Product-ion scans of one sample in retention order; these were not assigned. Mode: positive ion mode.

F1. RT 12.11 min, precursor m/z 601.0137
mz,intensity
288.8672,100
286.8687,41
290.8647,40
264.8671,8
131.0487,8
262.8685,8
289.8711,7
382.9052,4
301.9883,4
104.0809,3
599.3404,3
273.9973,3
146.0557,3
599.3830,2

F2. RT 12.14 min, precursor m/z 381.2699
mz,intensity
291.1677,100
336.2254,69
126.0891,33
234.1084,27
225.1614,25
379.1967,22
150.0885,20
279.1691,19
322.2311,19
292.1696,18
337.2195,17
293.1906,15
118.0638,14
206.1215,14

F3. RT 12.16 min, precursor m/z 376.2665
mz,intensity
294.2760,100
295.2790,18
107.0820,11
316.2665,10
374.2650,8
282.3148,8
356.2521,7
136.0687,7
296.1966,6
331.1661,6
239.1944,6
256.1193,6
246.1764,6
331.1888,6

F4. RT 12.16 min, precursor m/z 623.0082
mz,intensity
322.2700,100
540.0098,70
477.9863,33
558.0180,27
323.2730,27
475.9931,17
393.9671,16
415.9698,15
331.9555,12
413.9706,12
455.9830,10
621.4270,10
541.0063,9
620.4355,8

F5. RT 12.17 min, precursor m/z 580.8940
mz,intensity
177.0858,100
295.1857,52
233.1741,50
175.1295,43
207.0952,39
371.2400,32
223.1254,31
178.0884,28
117.0910,28
325.1974,23
253.1408,21
296.1896,18
579.3265,13
389.2539,13

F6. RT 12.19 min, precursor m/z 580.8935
mz,intensity
177.0872,100
295.1868,51
223.1281,37
207.0978,29
253.1382,25
175.1297,22
233.1706,19
325.1961,15
413.2876,14
254.1448,12
117.0887,12
178.0885,11
389.2453,10
193.1147,10

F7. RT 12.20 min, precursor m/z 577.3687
mz,intensity
177.0864,100
295.1860,31
253.1384,24
223.1289,23
207.0979,22
193.1191,12
325.1980,8
371.2373,7
178.0871,7
413.2875,5
575.4113,5
265.1741,4
296.1856,4
117.0896,4

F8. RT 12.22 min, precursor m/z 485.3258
mz,intensity
177.0876,100
193.1171,29
296.1924,15
295.1904,13
223.1173,11
413.2864,10
207.0926,8
178.0846,8
327.1903,7
194.1240,7
337.2249,6
227.0248,5
163.0673,5
483.2751,5

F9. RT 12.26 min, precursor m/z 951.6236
mz,intensity
157.1187,100
948.7104,57
947.7289,57
117.0856,50
158.1257,48
949.7260,45
175.1335,42
133.0848,38
100.0808,37
947.6750,35
447.2928,31

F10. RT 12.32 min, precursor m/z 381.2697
mz,intensity
336.2275,100
234.1085,52
291.1678,31
225.1571,22
263.1336,19
379.2532,18
279.1656,18
180.0975,17
109.0245,14
379.2143,14
292.1689,14
147.0838,11
206.1114,11
233.1317,11

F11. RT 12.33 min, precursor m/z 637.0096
mz,intensity
523.9490,100
635.0329,54
521.9519,50
525.9491,47
634.4705,38
283.2624,29
635.4739,27
633.4689,26
288.8640,24
524.9482,20
335.2194,17
353.2675,16
634.3880,15
505.9403,14

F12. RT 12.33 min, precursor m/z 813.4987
mz,intensity
811.5145,100
810.5166,10
197.0791,9
157.1217,8
517.2598,8
809.4924,8
795.5144,8
603.4390,6
617.4497,6
679.4580,6
129.0864,6
811.3004,5
438.2722,5
487.3092,5

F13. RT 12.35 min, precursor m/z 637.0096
mz,intensity
523.9499,100
521.9528,53
525.9448,50
635.0312,36
505.9420,28
634.9371,19
634.4211,18
633.4620,17
507.9390,15
154.0803,14
335.2209,13
142.0466,12
283.2658,11
635.4788,11

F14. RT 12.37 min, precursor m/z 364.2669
mz,intensity
282.2775,100
283.2836,18
108.0389,16
105.0716,7
337.2156,6
145.0970,6
135.1149,6
308.2821,6
213.1215,5
160.1169,5
194.1987,5
250.0681,5
337.1446,5
266.8703,5

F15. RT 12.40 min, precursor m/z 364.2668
mz,intensity
282.2775,100
283.2772,19
108.0419,17
304.2579,10
245.2265,5
126.0552,5
308.2852,5
266.2613,4
149.0234,4
220.0463,4
221.0981,4
205.1126,4
161.1314,4
303.1462,4

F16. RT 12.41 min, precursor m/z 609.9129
mz,intensity
286.8655,100
355.0664,87
117.0879,57
175.1315,53
356.0684,38
186.1219,28
239.0901,26
593.3401,25
233.1753,21
299.0592,17
131.0488,17
313.1977,17
118.0934,16
281.0543,16

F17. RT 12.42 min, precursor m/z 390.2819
mz,intensity
308.2894,100
225.0444,17
309.2968,16
344.3261,13
372.3172,11
135.1175,11
388.0848,10
330.2781,10
121.0236,9
388.3771,9
213.0624,9
131.0839,9
180.1060,9
373.3479,8

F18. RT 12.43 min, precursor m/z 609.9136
mz,intensity
286.8671,100
355.0678,100
175.1311,71
233.1713,62
117.0870,55
389.2471,35
291.2160,29
186.1199,27
356.0813,25
499.0444,22
371.1054,21
299.0603,20
221.0793,19
371.2378,19

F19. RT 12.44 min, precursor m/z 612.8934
mz,intensity
288.8669,100
355.0681,78
286.8698,73
175.1298,31
356.0718,25
611.3917,25
117.0894,19
285.0147,17
357.0719,17
382.9065,15
290.8683,12
499.0482,11
371.0917,11
131.0481,11

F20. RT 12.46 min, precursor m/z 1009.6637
mz,intensity
157.1193,100
1005.7468,37
117.0892,32
215.1644,25
1006.7408,23
1008.0187,16
158.1276,16
1007.7672,13
115.0714,13
99.0792,12
1004.7485,10

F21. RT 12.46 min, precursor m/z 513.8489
mz,intensity
499.2551,100
157.1200,85
475.2546,67
493.2715,56
420.2148,51
459.2419,46
421.2172,39
458.2303,37
494.2746,35
273.0804,31
371.2403,31
295.1920,30
326.1682,28
429.2799,26

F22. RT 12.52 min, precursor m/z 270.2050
mz,intensity
225.1578,100
168.0981,31
167.1132,21
140.1047,19
226.1618,17
207.1467,13
169.0894,5
98.0588,4
150.0814,4
179.1154,4
112.0778,4
192.9794,3
227.1451,2
208.1462,2

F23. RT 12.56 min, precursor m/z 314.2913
mz,intensity
296.2923,100
297.2785,60
298.2843,14
95.0844,12
271.1385,7
301.2145,7
109.0965,7
97.1054,7
96.0864,6
298.2298,5
110.0951,5
140.1031,5
254.2650,4
168.0678,4

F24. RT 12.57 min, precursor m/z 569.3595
mz,intensity
256.2585,100
457.2535,90
567.2042,50
458.2690,41
567.3286,32
345.1307,25
505.3557,24
447.3869,22
197.0833,21
156.9471,21
528.2596,20
480.2884,20
262.2528,20
563.5604,20

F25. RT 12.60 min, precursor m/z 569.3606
mz,intensity
457.2558,100
282.2814,34
567.1923,25
311.3027,23
477.2010,22
151.0519,19
117.0850,18
173.1376,18
519.3253,17
567.3530,15
191.0668,15
305.2230,15
458.2866,15
245.1455,14

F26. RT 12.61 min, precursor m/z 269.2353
mz,intensity
225.1562,100
168.1011,31
226.1430,22
207.1474,21
140.1034,14
167.1168,9
100.0729,7
98.0579,5
136.1008,4
140.0501,4
112.0702,4
135.1176,4
126.0935,3
139.1098,3

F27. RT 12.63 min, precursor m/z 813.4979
mz,intensity
811.5156,100
563.3773,33
621.4147,31
177.1117,30
795.5226,26
809.5443,20
810.5085,19
525.3533,17
409.2672,17
136.0605,17
175.1067,16
809.4957,15
617.4552,15
197.0863,14

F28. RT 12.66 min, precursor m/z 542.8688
mz,intensity
197.0797,100
157.1197,30
175.1443,14
198.0834,14
499.2781,10
540.2657,10
149.1309,9
135.1191,9
96.0923,8
113.0937,8
147.1138,8
235.1075,8
524.3383,8
540.4029,8

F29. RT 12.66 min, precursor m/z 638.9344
mz,intensity
117.0918,100
233.1725,97
175.1302,70
636.1081,47
291.2168,47
406.9304,47
331.2053,46
118.0934,42
637.3900,39
186.1213,39
635.3852,37
389.2650,32
505.3368,32
328.0049,31

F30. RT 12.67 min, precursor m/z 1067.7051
mz,intensity
547.3345,100
157.1198,64
1063.7883,24
1064.7905,24
1065.8046,18
1062.7854,15
215.1615,14
355.0707,13
291.2069,12
548.3446,11
273.2080,10
371.1004,10
117.0815,9
1066.0537,9

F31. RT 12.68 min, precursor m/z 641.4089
mz,intensity
117.0899,100
313.2010,100
233.1725,88
563.3829,53
639.3733,52
186.1245,46
133.0891,44
175.1311,43
621.4029,42
371.2503,39
433.2816,38
389.2563,35
131.0434,34
157.1010,33

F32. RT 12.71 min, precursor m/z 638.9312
mz,intensity
233.1731,100
175.1312,81
117.0898,67
447.3015,37
291.2118,36
505.3365,35
389.2560,35
313.1961,32
637.4036,31
621.4147,30
487.3235,30
331.2136,29
429.2791,28
636.4495,26

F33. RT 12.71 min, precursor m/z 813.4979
mz,intensity
811.5134,100
795.5434,23
679.4576,21
496.3271,15
810.4841,15
554.3689,13
190.1204,12
563.3738,11
809.5443,11
291.2154,11
197.0813,11
229.1218,10
455.3502,10
670.9465,10

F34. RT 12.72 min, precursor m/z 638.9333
mz,intensity
117.0902,100
233.1719,48
175.1294,37
291.2122,30
313.1943,26
389.2471,23
255.1553,22
637.4325,19
331.2105,19
186.1264,17
176.1406,17
635.7465,15
636.4822,14
447.2869,14

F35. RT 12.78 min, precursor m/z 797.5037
mz,intensity
795.5286,100
794.5131,45
795.0258,43
197.0771,43
795.5933,35
563.3612,31
389.2490,29
621.4131,29
175.1216,29
583.3994,29
583.8831,27
438.2869,27
641.4435,26
496.3224,25

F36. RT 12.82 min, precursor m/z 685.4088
mz,intensity
124.0784,100
225.0376,90
665.4337,74
317.2005,69
553.3441,69
147.0707,65
682.2781,63
683.4335,63
592.2855,59
264.2227,57
622.4154,56
547.2769,56
149.0458,55
156.1377,55

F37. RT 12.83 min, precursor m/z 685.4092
mz,intensity
225.0491,100
552.3266,92
277.2154,83
683.4915,83
553.3251,81
167.0509,74
211.0280,74
415.0378,71
171.1043,70
327.0009,69
682.2834,69
163.1430,67
608.3819,66
127.0736,61

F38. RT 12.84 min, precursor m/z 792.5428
mz,intensity
197.0796,100
235.0935,15
124.0800,12
198.0828,11
187.1477,10
563.3712,10
168.1071,10
147.1163,9
237.1053,9
295.2209,8
175.1269,8
129.0941,8
525.3475,8
169.0811,8

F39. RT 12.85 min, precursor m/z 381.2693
mz,intensity
336.2260,100
234.1067,44
291.1628,26
126.0883,25
206.1162,22
178.0816,21
337.2171,21
166.0865,19
264.1472,17
225.1585,16
292.1776,14
265.1520,13
185.0980,12
137.0850,12

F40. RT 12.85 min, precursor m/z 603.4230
mz,intensity
177.0866,100
193.1167,41
295.1871,25
207.0998,21
223.1274,20
178.0879,14
253.1350,14
337.2304,14
413.2917,12
601.4008,11
601.4720,8
601.7154,7
325.1899,6
574.3906,6

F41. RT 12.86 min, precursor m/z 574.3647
mz,intensity
157.1196,100
572.0463,78
572.3580,76
572.7122,73
553.3619,59
539.2443,58
487.3308,45
429.2760,35
371.2353,33
107.0850,31
527.3651,31
467.8138,30
528.3518,28
412.2697,27

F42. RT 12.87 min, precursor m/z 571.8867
mz,intensity
157.1199,100
233.1738,35
487.3085,32
371.2407,31
393.2063,24
115.0722,23
206.1396,22
215.1633,22
221.1349,19
255.1467,18
181.0940,18
301.0435,17
469.3155,17
553.3483,15

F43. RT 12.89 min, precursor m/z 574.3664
mz,intensity
157.1186,100
572.3798,37
295.1845,29
215.1642,27
553.3630,27
540.2485,26
572.0449,24
429.2834,24
539.2421,23
158.1237,23
371.2285,21
487.4166,20
115.0785,19
527.3461,18

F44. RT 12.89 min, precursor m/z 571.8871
mz,intensity
157.1215,100
215.1592,44
371.2381,42
295.1855,37
115.0726,37
429.2772,36
158.1243,36
505.3298,30
233.1730,28
553.3746,24
177.1107,23
469.3104,18
165.0582,18
539.2491,17

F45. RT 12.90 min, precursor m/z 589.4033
mz,intensity
177.0861,100
295.1850,34
193.1175,26
223.1287,22
337.2332,14
207.0970,13
413.2852,13
265.1759,7
178.0878,7
455.3289,7
296.1917,6
367.2434,5
253.1404,5
341.2278,4

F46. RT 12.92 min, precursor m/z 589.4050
mz,intensity
177.0864,100
295.1855,37
193.1174,32
223.1275,19
413.2874,11
337.2361,10
207.0964,10
178.0880,10
265.1747,10
367.2448,6
296.1885,5
253.1384,4
414.2811,3
325.1972,3

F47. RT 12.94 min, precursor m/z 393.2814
mz,intensity
149.0211,100
150.0270,17
107.0863,11
187.0196,8
377.3073,8
151.0308,7
156.0860,7
327.2245,6
306.2303,6
237.0691,5

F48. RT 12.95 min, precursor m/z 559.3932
mz,intensity
177.0861,100
193.1177,33
295.1871,24
223.1269,14
207.0976,12
413.2863,11
337.2359,10
296.1933,9
178.0882,8
455.3397,6
367.2405,4
194.1182,3
456.3336,3
338.2353,3

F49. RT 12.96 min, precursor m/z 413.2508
mz,intensity
301.1438,100
189.0148,49
172.0085,10
295.1755,9
237.1377,8
303.1382,8
145.0936,8
193.1191,7

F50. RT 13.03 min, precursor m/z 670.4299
mz,intensity
175.1337,100
117.0907,90
233.1729,82
633.4751,81
389.2502,46
634.4744,45
667.5462,42
668.4273,40
186.1270,39
667.4224,34
487.3281,33
99.0813,30
215.1642,29
371.2467,27

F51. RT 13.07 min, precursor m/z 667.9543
mz,intensity
175.1311,100
233.1712,97
117.0891,80
389.2448,57
665.4453,51
447.2900,51
291.2154,40
563.3776,39
505.3417,37
633.4621,37
487.3277,33
186.1197,32
665.1082,31
634.4719,28

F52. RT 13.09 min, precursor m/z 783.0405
mz,intensity
173.1499,100
231.1943,70
621.4192,66
496.3322,57
781.1783,49
117.0898,49
115.1080,49
781.2147,47
781.5327,39
409.2644,36
525.3513,34
233.1734,34
380.2572,32
525.3760,32

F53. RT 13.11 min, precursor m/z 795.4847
mz,intensity
793.5023,100
197.0772,29
621.4258,20
198.0834,20
133.0844,16
525.3594,12
177.1090,12
190.1214,12
145.1096,12
496.3318,11
175.1097,11
291.2271,11
233.1702,11
438.2817,11

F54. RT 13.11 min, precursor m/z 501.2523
mz,intensity
499.2966,100
206.0402,53
483.2585,44
459.2515,34
457.2773,30
216.1044,23
193.0180,20
452.2739,19
211.0280,19
232.1466,17
499.4381,17
433.3273,16
117.0870,16
287.0950,16

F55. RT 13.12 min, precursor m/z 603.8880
mz,intensity
601.4642,100
157.1213,87
215.1693,53
601.5529,39
496.8306,37
333.1846,35
501.2733,35
197.0812,32
411.2758,31
429.2768,27
202.1209,26
389.2493,26
600.3156,25
228.1520,25

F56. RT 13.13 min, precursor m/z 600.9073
mz,intensity
157.1194,100
215.1604,57
371.2335,46
99.0791,35
582.3870,33
233.1721,31
158.1228,29
429.2921,26
353.2354,23
487.3171,21
598.4213,21
133.0845,19
538.4073,19
281.0411,18

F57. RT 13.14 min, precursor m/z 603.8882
mz,intensity
157.1197,100
429.2780,52
601.4656,49
601.5084,42
371.2337,37
411.2727,36
469.3151,31
537.2585,30
372.2510,30
331.2486,30
115.0781,29
582.8989,27
99.0784,27
543.2966,26

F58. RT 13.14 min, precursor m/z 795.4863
mz,intensity
793.4988,100
197.0793,24
737.5079,20
198.0848,17
438.2870,14
175.1073,14
563.3634,12
679.4526,12
793.3249,11
583.3995,11
230.1333,11
409.2701,11
762.5192,10
787.0243,9

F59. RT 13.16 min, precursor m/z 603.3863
mz,intensity
157.1203,100
371.2408,58
215.1608,54
177.1205,33
487.3286,28
429.2806,25
601.4771,22
273.2042,20
133.0855,20
295.1842,19
601.4156,19
115.0731,16
447.2898,14
601.5140,14

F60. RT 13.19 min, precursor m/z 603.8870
mz,intensity
157.1217,100
215.1658,34
206.1384,28
582.3802,23
115.0735,22
295.1897,22
371.2366,21
487.3329,17
429.2953,17
601.4373,15
411.2676,14
158.1234,14
389.2403,14
233.1785,14

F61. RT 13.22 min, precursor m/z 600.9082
mz,intensity
157.1178,100
429.2750,27
215.1616,26
117.0881,15
158.1229,15
233.1694,15
487.3218,14
115.0759,14
371.2404,14
331.2456,12
353.2196,11
599.3929,10
99.0795,10
430.2845,10

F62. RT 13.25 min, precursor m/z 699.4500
mz,intensity
633.4351,100
117.0888,60
277.2138,51
233.1791,49
175.1342,45
215.1380,37
429.2766,32
355.0718,32
371.1011,27
291.2138,26
313.2024,24
186.1244,24
679.4545,23
634.4313,23

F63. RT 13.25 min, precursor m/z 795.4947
mz,intensity
793.5635,100
793.5110,85
380.2430,23
389.2530,22
175.1292,19
622.4154,16
197.0771,16
679.4573,16
583.3882,15
505.3279,12
791.5671,12
409.2585,11
371.2409,11
641.4415,11

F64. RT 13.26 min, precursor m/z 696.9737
mz,intensity
175.1321,100
233.1731,84
117.0893,78
291.2094,28
695.4390,26
311.2971,26
633.4376,24
313.1990,22
659.4788,22
622.4344,20
186.1211,19
651.4071,19
694.4548,19
496.8568,17

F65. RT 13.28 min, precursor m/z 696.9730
mz,intensity
175.1284,100
233.1703,93
117.0896,88
186.1215,83
311.2974,77
545.3599,30
115.0754,28
291.2170,27
215.1457,27
331.2051,26
603.4124,25
447.2859,25
273.1767,22
277.2117,22

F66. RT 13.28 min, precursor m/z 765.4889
mz,intensity
233.1738,100
191.1253,91
133.0827,89
101.0695,61
763.5338,48
313.1946,47
197.1236,42
102.1269,39
249.1767,39
563.3603,36
487.3292,36
737.4911,36
635.4063,35
439.2937,34

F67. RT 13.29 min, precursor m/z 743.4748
mz,intensity
311.2912,100
563.3757,73
737.4981,70
175.1277,61
740.0111,61
197.0771,60
147.1001,53
233.1733,53
739.5279,51
124.0789,45
117.0894,44
741.5300,41
505.3302,41
438.2890,40

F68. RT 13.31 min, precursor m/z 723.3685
mz,intensity
721.4898,100
615.4556,53
651.4347,45
277.2111,37
295.2275,36
687.4175,30
689.4130,23
321.2390,23
335.2211,22
616.4636,21
313.1919,19
685.4371,17
652.4366,15
679.4600,13

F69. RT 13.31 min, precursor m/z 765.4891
mz,intensity
133.0833,100
762.2657,79
761.7563,77
679.4682,69
102.1253,57
621.4145,57
165.0938,51
117.0902,51
737.5054,49
563.3776,47
505.3213,44
412.2749,43
168.1060,41
496.3336,39

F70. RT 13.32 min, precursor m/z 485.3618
mz,intensity
483.3660,100
450.3394,91
123.0394,51
138.0495,48
367.2363,41
482.3369,37
167.1375,36
367.2138,36
101.0612,35
483.5017,34
301.1761,33
442.2125,33
445.2747,33
266.0968,32

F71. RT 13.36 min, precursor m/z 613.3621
mz,intensity
257.0871,100
611.4258,77
234.9437,53
252.9877,52
155.1053,51
291.1466,51
597.3589,49
610.7506,47
255.0836,46
319.2210,46
532.4124,45
287.1359,44
300.2491,44
364.0408,44

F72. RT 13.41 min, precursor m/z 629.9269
mz,intensity
215.1619,100
157.1201,72
293.2135,50
355.0736,42
488.3309,40
175.1271,39
213.1563,37
357.0622,37
299.0591,33
359.2004,32
286.0083,31
487.3440,30
117.0893,27
564.3900,27

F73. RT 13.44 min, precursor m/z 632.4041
mz,intensity
157.1208,100
429.2855,59
233.1702,43
115.0736,41
235.1619,27
215.1688,26
206.1386,25
487.3334,25
372.2445,23
133.0763,22
99.0785,19
629.4116,19
158.1238,18
504.3182,17

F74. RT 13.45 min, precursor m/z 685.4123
mz,intensity
609.3931,100
608.3918,93
117.0885,84
621.4164,68
682.2883,64
616.4705,60
271.2420,55
331.2060,51
496.3194,51
497.2942,50
223.0761,48
353.0152,45
555.3549,45
172.0965,45

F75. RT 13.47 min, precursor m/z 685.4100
mz,intensity
609.4066,100
552.3260,83
496.2653,78
615.4548,55
631.4149,47
341.0228,46
497.2726,43
554.8654,41
402.3082,39
175.1278,39
319.2151,39
474.2859,37
679.4556,37
616.4672,36

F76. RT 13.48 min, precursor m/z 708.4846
mz,intensity
495.2662,100
607.3936,90
551.3204,85
663.4543,76
664.4576,50
552.3317,42
608.3909,38
496.2737,16
439.1872,14
439.2144,13
357.0699,12
553.3394,11
706.7418,11
609.3875,11

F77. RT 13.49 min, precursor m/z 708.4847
mz,intensity
551.3270,100
607.3887,87
495.2640,85
663.4510,62
608.3903,45
552.3283,39
664.4535,37
439.2012,24
496.2650,22
706.4803,17
609.4044,15
553.3532,10
101.0694,9
497.2704,8

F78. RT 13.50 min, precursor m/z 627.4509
mz,intensity
157.1196,100
117.0881,27
625.4667,24
215.1584,20
625.3974,17
115.0737,17
353.2289,15
175.1340,14
621.4339,12
411.3603,11
331.2454,11
429.2861,11
273.2107,11
371.2455,11

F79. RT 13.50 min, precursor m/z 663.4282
mz,intensity
495.2645,100
551.3295,65
439.2029,38
607.3919,35
496.2710,33
552.3268,25
632.4258,25
383.1384,16
608.3837,12
632.9296,8
384.1407,7
440.2100,6
497.2633,5
496.3499,5

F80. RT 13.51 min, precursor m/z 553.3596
mz,intensity
551.3807,100
550.6315,79
355.0683,70
173.1537,61
163.1471,45
356.0667,37
550.4310,35
214.1584,35
259.2088,34
300.0553,33
550.5217,33
515.3070,32
233.1720,32
357.0601,31

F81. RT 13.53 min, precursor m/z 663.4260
mz,intensity
495.2652,100
551.3281,71
439.2020,33
607.3990,27
496.2737,23
552.3258,23
608.3872,14
383.1372,12
440.2087,9
497.2654,8
277.2168,6
632.4229,6
632.9246,6
161.1214,5

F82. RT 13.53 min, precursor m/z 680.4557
mz,intensity
495.2667,100
551.3266,81
607.3908,59
663.4560,49
496.2662,37
552.3293,26
608.3903,26
439.1992,25
664.4569,19
440.1991,6
677.4692,6
497.2821,5
609.4069,5
583.3769,4

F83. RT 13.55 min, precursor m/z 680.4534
mz,intensity
495.2675,100
551.3283,88
607.3949,42
663.4520,39
608.3995,33
552.3308,32
496.2672,31
439.2050,27
664.4624,18
677.4136,10
440.2061,9
383.1375,9
665.4570,7
678.1071,7

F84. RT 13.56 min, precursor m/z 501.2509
mz,intensity
499.2448,100
206.0411,84
499.3456,77
484.2679,70
141.0924,62
340.2379,60
215.0500,55
248.0237,53
483.2521,51
459.2563,50
413.1743,48
248.2097,45
483.0380,45
374.2553,41

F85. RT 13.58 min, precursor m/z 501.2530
mz,intensity
95.0842,100
499.2451,93
455.2944,58
295.2041,56
186.0405,53
382.2109,52
399.1396,52
140.0657,52
314.1249,51
206.0454,48
459.2572,47
172.0757,47
456.3955,45
484.2589,42

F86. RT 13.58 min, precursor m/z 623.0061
mz,intensity
540.0068,100
477.9892,38
475.9937,31
558.0141,28
559.0374,24
415.9654,23
393.9594,22
351.9644,19
541.0004,16
125.9903,16
619.4205,15
621.3956,14
331.9413,13
353.9461,13

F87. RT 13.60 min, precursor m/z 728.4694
mz,intensity
685.4327,100
686.4357,51
687.4434,13
679.4570,9
175.1298,9
726.3671,6
429.2624,5
505.3405,5
233.1738,5
335.2176,5
554.3488,5
193.1123,4
447.2858,4
117.0933,4

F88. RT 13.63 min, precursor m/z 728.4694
mz,intensity
685.4357,100
686.4329,66
117.0882,23
233.1722,18
505.3313,17
186.1247,17
175.1268,16
157.1027,16
726.4814,15
438.2945,12
215.1380,11
725.3635,11
621.4335,11
724.9838,11

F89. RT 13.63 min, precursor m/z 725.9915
mz,intensity
685.4354,100
117.0893,46
175.1302,44
686.4424,35
186.1229,29
233.1702,23
291.2163,16
197.0787,14
313.1962,13
551.3221,10
354.2495,10
687.4485,9
447.2856,9
389.2493,9

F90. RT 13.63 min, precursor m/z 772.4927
mz,intensity
770.5079,100
233.1701,99
612.4121,94
355.0701,91
223.0663,88
153.0999,71
737.5041,67
699.4804,65
679.4404,62
447.2982,61
438.7923,59
770.0450,59
496.3391,55
728.4836,55

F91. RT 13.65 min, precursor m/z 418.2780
mz,intensity
136.0732,100
165.0538,47
182.0791,36
123.0396,11
119.0463,11
166.0588,9
136.1017,8
126.0895,8
381.2735,8
382.2953,7
137.0735,6
147.0450,6
120.0508,5
107.0835,5

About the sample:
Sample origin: Pseudoalteromonas sp. with Staphylococcus aureus
Mass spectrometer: maXis
Study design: Six Pseudoalteromonas strains from octocorals were genome-sequenced and mined for biosynthetic gene clusters. Crude extracts from monocultures and from antimicrobial interactions with pathogens (S. aureus, E. coli, C. albicans, A. fumigatus) were analysed by LC-MS/MS molecular networking.
Treatment: co-culture with Staphylococcus aureus
Strain: CO342X
Medium: M1 agar
Extract: ethyl acetate
Project: Pseudoalteromonas sp. genome mining.
Tags: Pseudoalteromonas PKS NRPS
MassIVE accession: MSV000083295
